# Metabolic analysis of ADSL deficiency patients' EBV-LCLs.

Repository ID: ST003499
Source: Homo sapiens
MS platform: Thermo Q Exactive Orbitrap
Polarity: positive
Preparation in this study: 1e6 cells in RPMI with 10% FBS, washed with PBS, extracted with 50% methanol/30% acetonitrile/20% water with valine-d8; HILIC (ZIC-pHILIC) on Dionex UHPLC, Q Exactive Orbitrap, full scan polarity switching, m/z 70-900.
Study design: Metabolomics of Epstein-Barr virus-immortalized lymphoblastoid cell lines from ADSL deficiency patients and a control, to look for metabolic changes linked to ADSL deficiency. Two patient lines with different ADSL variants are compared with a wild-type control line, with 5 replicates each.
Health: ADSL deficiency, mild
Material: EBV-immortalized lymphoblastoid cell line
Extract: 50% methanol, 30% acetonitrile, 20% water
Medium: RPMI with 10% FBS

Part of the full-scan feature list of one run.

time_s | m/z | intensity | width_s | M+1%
111 | 192.138 | 1.8e5 | 26 | -
111 | 117.066 | 1.7e5 | 12 | -
111 | 176.071 | 1.6e5 | 26 | -
111 | 332.999 | 1.6e5 | 169 | -
111 | 139.075 | 1.6e5 | 47 | -
111 | 703.544 | 8.2e4 | 12 | -
112 | 189.123 | 9.3e5 | 32 | -
112 | 122.081 | 4.1e5 | 52 | -
112 | 123.040 | 2.2e5 | 14 | -
112 | 725.558 | 1.3e5 | 25 | -
112 | 106.086 | 1.2e5 | 26 | -
112 | 81.618 | 8.1e4 | 7 | -
114 | 262.165 | 1.7e5 | 26 | -
114 | 433.242 | 1.4e5 | 21 | -
115 | 216.067 | 7.9e5 | 29 | -
115 | 275.104 | 3.7e5 | 26 | -
115 | 252.997 | 2.6e5 | 47 | -
115 | 384.208 | 1.6e5 | 10 | -
115 | 393.503 | 1.4e5 | 12 | -
116 | 346.032 | 1.9e5 | 55 | -
116 | 267.159 | 1.2e5 | 24 | -
116 | 179.107 | 1.1e5 | 39 | -
117 | 197.117 | 1.7e5 | 32 | -
117 | 250.988 | 1.6e5 | 29 | -
117 | 141.066 | 1.4e5 | 39 | -
117 | 115.123 | 1.2e5 | 37 | -
119 | 315.174 | 3.1e5 | 34 | -
119 | 282.279 | 1.8e5 | 30 | -
119 | 226.180 | 1.7e5 | 15 | -
119 | 336.201 | 1.4e5 | 25 | -
119 | 148.112 | 1.4e5 | 25 | -
120 | 253.155 | 7.4e5 | 37 | -
120 | 155.107 | 2.1e5 | 11 | -
120 | 371.327 | 1.9e5 | 14 | -
120 | 344.299 | 1.5e5 | 21 | -
120 | 272.258 | 1.4e5 | 20 | -
120 | 164.074 | 1.3e5 | 20 | -
121 | 432.280 | 3.0e5 | 25 | -
121 | 324.202 | 1.1e5 | 5 | -
121 | 271.116 | 1.0e5 | 9 | -
